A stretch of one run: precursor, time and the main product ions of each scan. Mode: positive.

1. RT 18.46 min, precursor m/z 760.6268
| m/z | rel. int. |
|---|---|
| 577.5622 | 100 |
| 701.5555 | 50 |
| 146.9818 | 11 |
| 578.5667 | 7 |
| 760.6294 | 5 |

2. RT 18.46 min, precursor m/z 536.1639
| m/z | rel. int. |
|---|---|
| 281.0510 | 100 |
| 299.0614 | 63 |
| 415.0366 | 53 |
| 149.0448 | 45 |
| 341.0174 | 16 |
| 147.0655 | 16 |
| 344.9762 | 15 |
| 221.0842 | 13 |
| 326.9657 | 12 |
| 223.0636 | 10 |
| 359.0283 | 10 |
| 167.0554 | 5 |

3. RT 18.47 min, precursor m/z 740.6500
| m/z | rel. int. |
|---|---|
| 183.9618 | 100 |
| 184.9571 | 23 |
| 722.5464 | 11 |
| 721.5305 | 7 |
| 185.9548 | 6 |

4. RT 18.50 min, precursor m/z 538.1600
| m/z | rel. int. |
|---|---|
| 283.0482 | 100 |
| 281.0511 | 87 |
| 417.0347 | 82 |
| 149.0448 | 80 |
| 301.0588 | 63 |
| 299.0614 | 54 |
| 282.0517 | 41 |
| 300.0618 | 27 |
| 147.0655 | 26 |
| 346.9736 | 24 |
| 343.0155 | 22 |
| 151.0414 | 22 |
| 328.9631 | 20 |
| 221.0841 | 15 |
| 361.0264 | 13 |
| 223.0664 | 12 |
| 415.0353 | 12 |
| 416.0373 | 11 |

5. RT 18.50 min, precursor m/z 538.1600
| m/z | rel. int. |
|---|---|
| 521.0534 | 100 |
| 505.0685 | 39 |
| 283.0760 | 11 |
| 281.0718 | 8 |

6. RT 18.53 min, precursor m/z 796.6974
| m/z | rel. int. |
|---|---|
| 184.0734 | 100 |
| 558.3373 | 30 |
| 756.9024 | 22 |
| 541.5873 | 22 |
| 265.1030 | 21 |
| 215.8718 | 20 |
| 207.9467 | 20 |
| 356.7909 | 19 |
| 228.7422 | 19 |
| 563.4505 | 19 |

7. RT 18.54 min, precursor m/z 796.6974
| m/z | rel. int. |
|---|---|
| 738.5609 | 100 |
| 737.5525 | 83 |
| 613.5980 | 52 |
| 779.5827 | 50 |
| 766.3375 | 35 |
| 761.6910 | 30 |
| 522.6306 | 29 |
| 605.3278 | 24 |
| 736.7538 | 24 |
| 184.0615 | 24 |
| 720.3487 | 24 |
| 777.9370 | 24 |
| 778.8531 | 23 |
| 578.1838 | 18 |
| 538.6269 | 17 |
| 558.2616 | 16 |
| 702.6140 | 15 |
| 755.6571 | 14 |

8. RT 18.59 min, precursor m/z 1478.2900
| m/z | rel. int. |
|---|---|
| 739.5808 | 100 |
| 922.6340 | 64 |
| 738.6067 | 57 |
| 740.5831 | 56 |
| 923.6304 | 44 |
| 921.6079 | 24 |
| 737.9739 | 5 |

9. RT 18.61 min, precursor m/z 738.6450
| m/z | rel. int. |
|---|---|
| 184.0089 | 100 |
| 721.5793 | 16 |
| 185.0071 | 13 |

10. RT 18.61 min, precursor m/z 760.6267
| m/z | rel. int. |
|---|---|
| 577.5624 | 100 |
| 701.5557 | 52 |
| 146.9818 | 10 |
| 760.6292 | 5 |

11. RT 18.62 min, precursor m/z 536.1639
| m/z | rel. int. |
|---|---|
| 281.0510 | 100 |
| 299.0614 | 65 |
| 415.0366 | 51 |
| 149.0447 | 48 |
| 147.0655 | 16 |
| 344.9762 | 15 |
| 341.0173 | 15 |
| 221.0842 | 14 |
| 326.9655 | 12 |
| 223.0636 | 11 |
| 359.0284 | 11 |
| 167.0553 | 5 |

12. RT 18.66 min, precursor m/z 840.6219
| m/z | rel. int. |
|---|---|
| 572.4772 | 100 |
| 538.5728 | 99 |
| 146.9818 | 92 |
| 781.5142 | 91 |
| 480.2961 | 84 |
| 718.5220 | 83 |
| 556.5833 | 83 |
| 479.2895 | 67 |
| 688.5098 | 57 |
| 285.0157 | 53 |
| 696.4599 | 50 |
| 655.5656 | 38 |
| 755.5454 | 33 |
| 104.1064 | 29 |
| 463.4121 | 28 |
| 284.7181 | 27 |
| 267.8058 | 25 |
| 716.0530 | 25 |

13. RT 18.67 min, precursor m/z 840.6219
| m/z | rel. int. |
|---|---|
| 782.4517 | 100 |
| 655.4973 | 82 |
| 781.4411 | 65 |
| 755.4380 | 61 |
| 718.5339 | 19 |
| 780.5161 | 15 |
| 822.4741 | 15 |
| 808.6735 | 10 |
| 688.4920 | 8 |
| 805.5875 | 7 |
| 804.5420 | 6 |
| 479.2663 | 5 |
| 556.5842 | 4 |

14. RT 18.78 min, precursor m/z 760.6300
| m/z | rel. int. |
|---|---|
| 577.5621 | 100 |
| 701.5554 | 40 |
| 184.0732 | 29 |
| 146.9818 | 10 |
| 185.0769 | 7 |

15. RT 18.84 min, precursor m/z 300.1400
| m/z | rel. int. |
|---|---|
| 283.1435 | 100 |
| 282.1390 | 67 |
| 226.1153 | 36 |
| 259.0627 | 31 |
| 258.1613 | 27 |
| 297.0542 | 21 |
| 168.0987 | 17 |
| 212.0422 | 16 |
| 239.2556 | 15 |
| 265.3206 | 14 |
| 225.0501 | 13 |
| 150.1884 | 12 |
| 84.9204 | 11 |
| 241.1233 | 10 |
| 188.0836 | 9 |
| 114.1086 | 8 |
| 281.2053 | 7 |
| 240.1753 | 6 |

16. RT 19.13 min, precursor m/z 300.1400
| m/z | rel. int. |
|---|---|
| 283.1026 | 100 |
| 239.9608 | 39 |
| 269.1763 | 21 |
| 242.2028 | 19 |
| 244.9680 | 19 |
| 212.0850 | 16 |
| 265.2624 | 15 |
| 258.1878 | 15 |
| 241.1327 | 14 |
| 101.1184 | 13 |
| 249.1573 | 12 |
| 141.1400 | 11 |
| 176.1576 | 9 |
| 214.8754 | 8 |
| 226.8302 | 8 |
| 96.1020 | 8 |
| 162.9796 | 8 |
| 186.1696 | 6 |

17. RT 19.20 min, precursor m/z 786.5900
| m/z | rel. int. |
|---|---|
| 183.9783 | 100 |
| 184.9844 | 24 |
| 186.0848 | 7 |

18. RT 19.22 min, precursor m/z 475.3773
| m/z | rel. int. |
|---|---|
| 148.9447 | 100 |
| 321.1549 | 55 |
| 303.1669 | 54 |
| 155.0853 | 24 |
| 419.1984 | 16 |
| 457.3437 | 9 |
| 99.0273 | 7 |
| 85.0607 | 5 |
| 475.3810 | 5 |

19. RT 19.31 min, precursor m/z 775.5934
| m/z | rel. int. |
|---|---|
| 146.9821 | 100 |
| 592.5304 | 64 |
| 570.5493 | 42 |
| 593.5338 | 28 |
| 716.5234 | 23 |
| 571.5524 | 19 |
| 717.5281 | 11 |
| 775.5973 | 9 |
| 474.2983 | 5 |
| 594.5372 | 5 |

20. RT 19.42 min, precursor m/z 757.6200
| m/z | rel. int. |
|---|---|
| 183.9925 | 100 |
| 185.9684 | 61 |
| 184.9667 | 58 |
| 186.9436 | 14 |

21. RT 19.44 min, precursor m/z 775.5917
| m/z | rel. int. |
|---|---|
| 146.9818 | 100 |
| 592.5289 | 88 |
| 570.5475 | 55 |
| 716.5216 | 35 |
| 775.5953 | 15 |
| 474.2976 | 5 |

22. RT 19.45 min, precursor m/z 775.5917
| m/z | rel. int. |
|---|---|
| 716.5129 | 100 |
| 592.5483 | 19 |
| 715.7913 | 11 |

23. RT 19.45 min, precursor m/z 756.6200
| m/z | rel. int. |
|---|---|
| 184.0731 | 100 |
| 185.0767 | 35 |
| 186.0775 | 28 |

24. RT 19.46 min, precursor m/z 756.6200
| m/z | rel. int. |
|---|---|
| 184.0343 | 100 |
| 185.0684 | 31 |
| 186.0614 | 29 |

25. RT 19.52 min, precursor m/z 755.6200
| m/z | rel. int. |
|---|---|
| 184.0398 | 100 |
| 185.0319 | 24 |
| 186.0296 | 11 |

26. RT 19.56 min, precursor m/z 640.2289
| m/z | rel. int. |
|---|---|
| 237.0586 | 100 |
| 311.0760 | 15 |
| 371.0796 | 13 |
| 385.0832 | 6 |

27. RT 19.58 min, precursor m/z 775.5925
| m/z | rel. int. |
|---|---|
| 146.9817 | 100 |
| 592.5287 | 85 |
| 570.5474 | 53 |
| 716.5214 | 35 |
| 775.5948 | 15 |
| 474.2974 | 6 |

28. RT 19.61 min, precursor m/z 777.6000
| m/z | rel. int. |
|---|---|
| 146.9818 | 100 |
| 594.5359 | 85 |
| 718.5280 | 80 |
| 777.6013 | 66 |
| 593.5324 | 57 |
| 717.5259 | 43 |
| 572.5537 | 31 |
| 571.5504 | 21 |
| 592.5281 | 14 |
| 147.9852 | 9 |
| 148.9862 | 6 |
| 570.5475 | 5 |

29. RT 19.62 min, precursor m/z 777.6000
| m/z | rel. int. |
|---|---|
| 718.4057 | 100 |
| 717.4689 | 95 |
| 593.4681 | 17 |
| 594.4579 | 15 |
| 716.6414 | 13 |
| 592.4957 | 4 |

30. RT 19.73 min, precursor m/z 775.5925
| m/z | rel. int. |
|---|---|
| 146.9817 | 100 |
| 592.5284 | 89 |
| 570.5472 | 56 |
| 716.5211 | 36 |
| 775.5947 | 15 |
| 474.2964 | 6 |
| 386.2771 | 5 |
| 385.2734 | 4 |

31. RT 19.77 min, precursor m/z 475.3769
| m/z | rel. int. |
|---|---|
| 148.9291 | 100 |
| 303.0210 | 74 |
| 419.1036 | 12 |
| 155.0275 | 8 |
| 457.2704 | 4 |

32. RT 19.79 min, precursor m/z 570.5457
| m/z | rel. int. |
|---|---|
| 272.2874 | 100 |
| 225.1639 | 44 |
| 254.2970 | 19 |
| 328.3195 | 15 |
| 496.5139 | 14 |
| 134.9945 | 8 |
| 553.4103 | 7 |
| 123.0979 | 6 |
| 149.0922 | 6 |
| 207.1193 | 5 |
| 137.0251 | 5 |

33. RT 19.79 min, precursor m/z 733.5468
| m/z | rel. int. |
|---|---|
| 570.5477 | 100 |
| 592.5290 | 98 |
| 164.0083 | 94 |
| 120.9661 | 48 |
| 690.5062 | 28 |
| 448.2818 | 9 |
| 733.5499 | 8 |
| 401.2065 | 4 |
| 145.9979 | 4 |

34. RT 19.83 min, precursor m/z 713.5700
| m/z | rel. int. |
|---|---|
| 572.4323 | 100 |
| 571.5277 | 17 |
| 570.5370 | 11 |

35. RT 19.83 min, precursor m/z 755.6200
| m/z | rel. int. |
|---|---|
| 184.0732 | 100 |
| 185.0768 | 24 |
| 186.0776 | 9 |
| 513.3056 | 4 |

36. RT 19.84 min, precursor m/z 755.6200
| m/z | rel. int. |
|---|---|
| 184.0026 | 100 |
| 184.9767 | 25 |
| 513.2659 | 15 |
| 185.9920 | 7 |
| 448.2260 | 6 |
| 712.4772 | 5 |
| 466.1594 | 5 |

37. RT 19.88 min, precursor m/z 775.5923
| m/z | rel. int. |
|---|---|
| 146.9817 | 100 |
| 592.5284 | 86 |
| 570.5471 | 56 |
| 716.5211 | 36 |
| 775.5955 | 15 |
| 474.2974 | 6 |
| 386.2767 | 5 |

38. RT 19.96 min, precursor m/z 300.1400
| m/z | rel. int. |
|---|---|
| 283.1174 | 100 |
| 264.2179 | 28 |
| 208.1056 | 26 |
| 114.0512 | 17 |
| 268.1141 | 17 |
| 240.1584 | 14 |
| 240.9309 | 14 |
| 237.0515 | 13 |
| 258.2541 | 13 |
| 243.2563 | 12 |
| 265.1985 | 12 |
| 123.0318 | 11 |
| 172.9990 | 11 |
| 195.0727 | 11 |
| 254.3069 | 10 |
| 251.2608 | 9 |
| 194.0800 | 9 |
| 112.0706 | 7 |

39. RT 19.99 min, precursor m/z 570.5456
| m/z | rel. int. |
|---|---|
| 272.2582 | 100 |
| 225.1617 | 49 |
| 553.3358 | 26 |
| 254.2663 | 20 |
| 496.5150 | 13 |
| 328.2822 | 13 |
| 371.2446 | 8 |
| 149.1744 | 8 |
| 123.0676 | 8 |
| 135.0516 | 8 |
| 552.3727 | 8 |
| 514.5885 | 7 |
| 137.1138 | 4 |
| 151.1898 | 4 |
| 121.0755 | 4 |

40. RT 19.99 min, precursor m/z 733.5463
| m/z | rel. int. |
|---|---|
| 592.5287 | 100 |
| 570.5472 | 99 |
| 164.0083 | 96 |
| 120.9660 | 50 |
| 690.5058 | 28 |
| 448.2812 | 10 |
| 733.5537 | 7 |
| 184.0732 | 7 |
| 610.5391 | 4 |
| 145.9978 | 4 |
| 272.2967 | 4 |

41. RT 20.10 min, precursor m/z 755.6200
| m/z | rel. int. |
|---|---|
| 184.0731 | 100 |
| 185.0768 | 24 |
| 186.0776 | 10 |

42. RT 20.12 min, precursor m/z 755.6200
| m/z | rel. int. |
|---|---|
| 184.0120 | 100 |
| 185.0096 | 28 |
| 186.0005 | 10 |
| 614.5738 | 5 |
| 513.2883 | 4 |

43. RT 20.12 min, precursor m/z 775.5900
| m/z | rel. int. |
|---|---|
| 592.5284 | 100 |
| 146.9817 | 81 |
| 716.5211 | 71 |
| 570.5472 | 44 |
| 775.5949 | 42 |
| 474.2970 | 4 |

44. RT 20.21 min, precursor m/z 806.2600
| m/z | rel. int. |
|---|---|
| 237.0793 | 100 |
| 238.0798 | 27 |
| 239.0758 | 26 |
| 311.0973 | 5 |

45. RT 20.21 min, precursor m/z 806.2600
| m/z | rel. int. |
|---|---|
| 757.1553 | 100 |
| 237.0603 | 17 |
| 756.4822 | 16 |
| 747.4865 | 8 |
| 238.0222 | 6 |
| 239.0269 | 6 |

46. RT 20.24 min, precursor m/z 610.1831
| m/z | rel. int. |
|---|---|
| 355.0698 | 100 |
| 221.0843 | 33 |
| 281.0511 | 21 |
| 285.0096 | 19 |
| 400.9843 | 16 |
| 149.0448 | 15 |
| 299.0616 | 13 |
| 266.9988 | 12 |
| 415.0368 | 11 |
| 239.0950 | 9 |
| 147.0656 | 5 |
| 418.9949 | 5 |

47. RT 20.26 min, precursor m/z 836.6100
| m/z | rel. int. |
|---|---|
| 183.9580 | 100 |
| 580.1947 | 21 |
| 479.2589 | 19 |
| 478.2593 | 16 |
| 184.9369 | 14 |
| 579.1708 | 14 |
| 185.9900 | 7 |
| 776.5178 | 5 |

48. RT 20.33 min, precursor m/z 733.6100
| m/z | rel. int. |
|---|---|
| 184.0406 | 100 |
| 185.0314 | 33 |
| 715.6088 | 20 |
| 186.0439 | 10 |
| 690.5190 | 4 |

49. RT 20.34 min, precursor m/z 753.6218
| m/z | rel. int. |
|---|---|
| 184.0732 | 100 |
| 570.5223 | 69 |
| 694.5147 | 26 |
| 146.9818 | 10 |

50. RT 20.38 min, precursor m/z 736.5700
| m/z | rel. int. |
|---|---|
| 184.0732 | 100 |
| 185.0769 | 25 |
| 186.0775 | 11 |

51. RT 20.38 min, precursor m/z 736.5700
| m/z | rel. int. |
|---|---|
| 183.9978 | 100 |
| 184.9806 | 26 |
| 185.9849 | 11 |

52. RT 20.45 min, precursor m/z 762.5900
| m/z | rel. int. |
|---|---|
| 184.0051 | 100 |
| 184.9682 | 31 |
| 185.9738 | 10 |

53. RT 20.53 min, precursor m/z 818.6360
| m/z | rel. int. |
|---|---|
| 760.4909 | 100 |
| 677.3309 | 28 |
| 633.4567 | 13 |
| 782.5461 | 12 |
| 801.4758 | 8 |
| 775.2337 | 7 |
| 504.3901 | 6 |
| 759.6996 | 6 |
| 783.5912 | 6 |
| 779.5755 | 5 |
| 184.1814 | 4 |

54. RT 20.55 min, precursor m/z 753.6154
| m/z | rel. int. |
|---|---|
| 694.4631 | 100 |
| 183.9721 | 88 |
| 612.5134 | 12 |

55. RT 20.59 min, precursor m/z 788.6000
| m/z | rel. int. |
|---|---|
| 183.9843 | 100 |
| 185.0151 | 21 |
| 729.5699 | 15 |
| 186.0184 | 6 |

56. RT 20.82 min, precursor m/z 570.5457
| m/z | rel. int. |
|---|---|
| 272.2802 | 100 |
| 553.3883 | 40 |
| 225.1565 | 40 |
| 254.2462 | 20 |
| 328.2969 | 17 |
| 554.2881 | 16 |
| 496.5507 | 14 |
| 371.3051 | 14 |
| 552.3963 | 12 |
| 135.0114 | 11 |
| 137.0912 | 7 |
| 149.1391 | 6 |
| 122.9868 | 6 |
| 514.4513 | 5 |
| 121.0650 | 5 |

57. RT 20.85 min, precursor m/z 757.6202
| m/z | rel. int. |
|---|---|
| 184.0374 | 100 |
| 739.6204 | 24 |
| 698.5234 | 15 |
| 697.6989 | 9 |

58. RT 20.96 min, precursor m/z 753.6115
| m/z | rel. int. |
|---|---|
| 183.9706 | 100 |
| 694.4509 | 19 |

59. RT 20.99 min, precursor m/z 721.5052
| m/z | rel. int. |
|---|---|
| 184.0837 | 100 |
| 662.5276 | 85 |
| 661.4714 | 81 |
| 537.6680 | 22 |
| 538.5233 | 20 |
| 703.3843 | 14 |
| 185.0403 | 7 |
| 663.5506 | 4 |

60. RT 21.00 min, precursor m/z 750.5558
| m/z | rel. int. |
|---|---|
| 663.3638 | 100 |
| 625.5345 | 93 |
| 626.4548 | 91 |
| 364.1600 | 37 |
| 496.3375 | 33 |
| 387.2002 | 16 |
| 607.3544 | 14 |
| 718.6140 | 13 |
| 732.5164 | 10 |
| 390.2726 | 7 |
| 184.0075 | 6 |
| 609.4349 | 5 |
| 603.5804 | 5 |
| 692.4520 | 5 |
| 392.3043 | 4 |

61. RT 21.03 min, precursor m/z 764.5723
| m/z | rel. int. |
|---|---|
| 623.4911 | 100 |
| 746.2845 | 67 |
| 747.5436 | 50 |
| 479.1646 | 46 |
| 663.2455 | 28 |
| 480.2081 | 20 |
| 679.2894 | 16 |
| 704.4791 | 15 |
| 284.1673 | 13 |
| 703.7331 | 13 |
| 627.3199 | 11 |
| 664.5347 | 11 |
| 553.4625 | 11 |
| 665.3137 | 11 |
| 736.8473 | 10 |
| 459.2378 | 9 |
| 404.1000 | 9 |
| 705.4168 | 8 |

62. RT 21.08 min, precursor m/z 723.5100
| m/z | rel. int. |
|---|---|
| 664.3629 | 100 |
| 663.3807 | 34 |
| 599.5158 | 21 |
| 705.4382 | 13 |
| 184.0935 | 7 |
| 706.4217 | 7 |
| 607.3887 | 5 |
| 539.6503 | 5 |
| 608.3124 | 4 |
| 688.6538 | 4 |

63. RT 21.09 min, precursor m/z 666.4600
| m/z | rel. int. |
|---|---|
| 554.3376 | 100 |
| 497.2711 | 95 |
| 498.2746 | 92 |
| 553.3351 | 57 |
| 610.4001 | 41 |
| 496.2686 | 32 |
| 552.3325 | 13 |
| 609.3961 | 12 |
| 441.2083 | 11 |
| 442.2112 | 8 |
| 440.2054 | 7 |

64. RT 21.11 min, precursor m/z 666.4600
| m/z | rel. int. |
|---|---|
| 610.2996 | 100 |
| 609.3878 | 31 |
| 554.2558 | 14 |
| 553.2779 | 9 |

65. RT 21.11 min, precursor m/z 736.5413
| m/z | rel. int. |
|---|---|
| 262.2528 | 100 |
| 184.0731 | 55 |
| 185.0767 | 17 |
| 186.0776 | 10 |
| 250.2526 | 10 |
| 280.2637 | 8 |
| 607.3891 | 6 |

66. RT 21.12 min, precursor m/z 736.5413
| m/z | rel. int. |
|---|---|
| 556.4749 | 100 |
| 262.2045 | 68 |
| 663.4384 | 37 |
| 574.4523 | 37 |
| 184.0045 | 25 |
| 701.5364 | 23 |
| 718.6726 | 14 |
| 719.6105 | 12 |
| 558.6498 | 9 |
| 184.9971 | 7 |
| 662.7783 | 4 |

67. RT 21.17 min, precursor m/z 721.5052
| m/z | rel. int. |
|---|---|
| 184.0574 | 100 |
| 661.3461 | 99 |
| 662.7043 | 74 |
| 537.6815 | 71 |
| 703.4970 | 69 |
| 185.0098 | 61 |
| 663.4284 | 43 |
| 437.1841 | 39 |
| 636.3851 | 37 |
| 479.1888 | 36 |
| 551.7916 | 36 |
| 685.5208 | 33 |
| 591.4465 | 32 |
| 283.1869 | 32 |
| 694.7828 | 28 |
| 647.3111 | 28 |
| 194.2481 | 28 |
| 553.3386 | 28 |

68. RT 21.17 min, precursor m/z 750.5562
| m/z | rel. int. |
|---|---|
| 184.0733 | 100 |
| 185.0765 | 21 |
| 670.2762 | 6 |
| 410.1663 | 6 |
| 439.1884 | 6 |
| 557.1300 | 6 |
| 551.3371 | 6 |
| 252.7468 | 5 |
| 121.9782 | 5 |
| 560.4354 | 5 |

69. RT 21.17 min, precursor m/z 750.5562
| m/z | rel. int. |
|---|---|
| 184.1118 | 100 |
| 663.3908 | 90 |
| 609.5262 | 24 |
| 185.0376 | 16 |
| 677.9814 | 15 |
| 691.2297 | 14 |
| 626.6324 | 13 |
| 715.4782 | 12 |
| 690.2170 | 12 |
| 416.1945 | 10 |
| 186.0554 | 9 |
| 519.5668 | 9 |
| 631.3571 | 9 |
| 664.3793 | 8 |
| 732.7069 | 8 |
| 613.9756 | 8 |
| 312.2368 | 7 |
| 340.2406 | 6 |

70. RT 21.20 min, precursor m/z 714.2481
| m/z | rel. int. |
|---|---|
| 236.9784 | 100 |
| 310.9941 | 16 |
| 370.9785 | 12 |
| 354.9642 | 7 |
| 384.9872 | 6 |
| 444.9885 | 6 |
| 206.9728 | 6 |
| 459.0115 | 5 |

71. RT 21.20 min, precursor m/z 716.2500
| m/z | rel. int. |
|---|---|
| 237.0792 | 100 |
| 239.0756 | 33 |
| 238.0796 | 30 |
| 311.0974 | 4 |

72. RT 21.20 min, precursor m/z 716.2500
| m/z | rel. int. |
|---|---|
| 236.9977 | 100 |
| 238.0201 | 41 |
| 239.0144 | 39 |
| 311.1188 | 11 |
| 313.1163 | 10 |
| 373.0629 | 8 |
| 447.1274 | 8 |
| 207.0023 | 7 |
| 312.0491 | 7 |
| 357.0836 | 6 |
| 371.1070 | 6 |
| 461.1672 | 5 |
| 385.0956 | 5 |
| 387.0252 | 4 |
| 698.5596 | 4 |
| 372.0077 | 4 |

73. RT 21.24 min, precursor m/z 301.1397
| m/z | rel. int. |
|---|---|
| 240.1969 | 100 |
| 283.0949 | 22 |
| 241.1779 | 22 |
| 245.2010 | 19 |
| 284.2087 | 10 |
| 111.1486 | 8 |
| 255.1246 | 8 |
| 171.0323 | 5 |
| 129.0563 | 4 |
| 123.1013 | 4 |

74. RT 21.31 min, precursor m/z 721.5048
| m/z | rel. int. |
|---|---|
| 183.9958 | 100 |
| 661.4949 | 14 |
| 703.4952 | 13 |
| 184.9767 | 8 |
| 704.2484 | 4 |

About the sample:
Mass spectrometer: LTQ Velos ETD
Method: LC-MS/MS lipidomics, positive mode
Run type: pooled QC
Project: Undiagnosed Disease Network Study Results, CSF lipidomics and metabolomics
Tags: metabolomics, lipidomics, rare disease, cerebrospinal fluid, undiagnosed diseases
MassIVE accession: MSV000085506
